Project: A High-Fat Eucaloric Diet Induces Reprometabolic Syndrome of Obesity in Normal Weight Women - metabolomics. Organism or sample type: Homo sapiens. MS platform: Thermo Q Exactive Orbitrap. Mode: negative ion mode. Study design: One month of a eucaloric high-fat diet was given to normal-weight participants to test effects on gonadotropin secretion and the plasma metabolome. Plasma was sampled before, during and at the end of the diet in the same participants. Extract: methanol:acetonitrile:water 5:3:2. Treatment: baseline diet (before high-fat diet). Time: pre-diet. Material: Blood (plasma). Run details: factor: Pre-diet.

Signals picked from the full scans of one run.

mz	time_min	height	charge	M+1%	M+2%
137.071	3.74	8.6e4	-	-	-
159.942	3.74	7.5e4	-	-	-
417.341	3.74	6.6e4	-	-	-
126.066	3.74	5.8e4	-	-	-
151.070	3.74	8.0e4	-	-	-
246.100	3.74	7.0e4	-	-	-
245.116	3.74	5.7e4	-	-	-
885.551	3.75	2.2e5	1	42	-
717.528	3.75	7.7e4	-	-	-
687.579	3.75	7.1e4	-	-	-
168.077	3.75	6.3e4	-	-	-
861.550	3.75	5.2e4	-	-	-
124.058	3.75	5.1e4	-	-	-
346.993	3.75	2.7e5	-	-	-
288.073	3.75	1.5e5	-	-	-
194.049	3.75	1.3e5	-	-	-
890.465	3.75	1.1e5	1	65	-
922.492	3.75	9.8e4	1	65	-
898.492	3.75	6.7e4	1	64	-
742.540	3.76	3.3e5	1	47	14
136.890	3.76	8.4e4	-	-	-
85.173	3.76	6.5e4	-	-	-
86.062	3.76	4.7e4	-	-	-
112.014	3.76	3.5e4	-	-	-
726.545	3.77	2.6e5	1	43	-
716.524	3.77	2.0e5	-	-	-
890.593	3.77	1.7e5	1	76	-
842.585	3.77	1.6e5	-	-	-
794.572	3.77	1.5e5	-	-	-
595.495	3.77	1.2e5	1	48	-
87.839	3.77	1.2e5	-	-	-
700.530	3.77	7.9e4	-	-	-
724.530	3.77	6.5e4	-	-	-
96.066	3.77	5.3e4	-	-	-
87.951	3.77	5.3e4	-	-	-
817.581	3.77	5.2e4	-	-	-
453.271	3.77	5.4e4	-	-	-
161.935	3.78	5.1e4	-	-	-
285.083	3.78	3.7e5	-	-	-
160.935	3.78	3.4e5	-	-	-
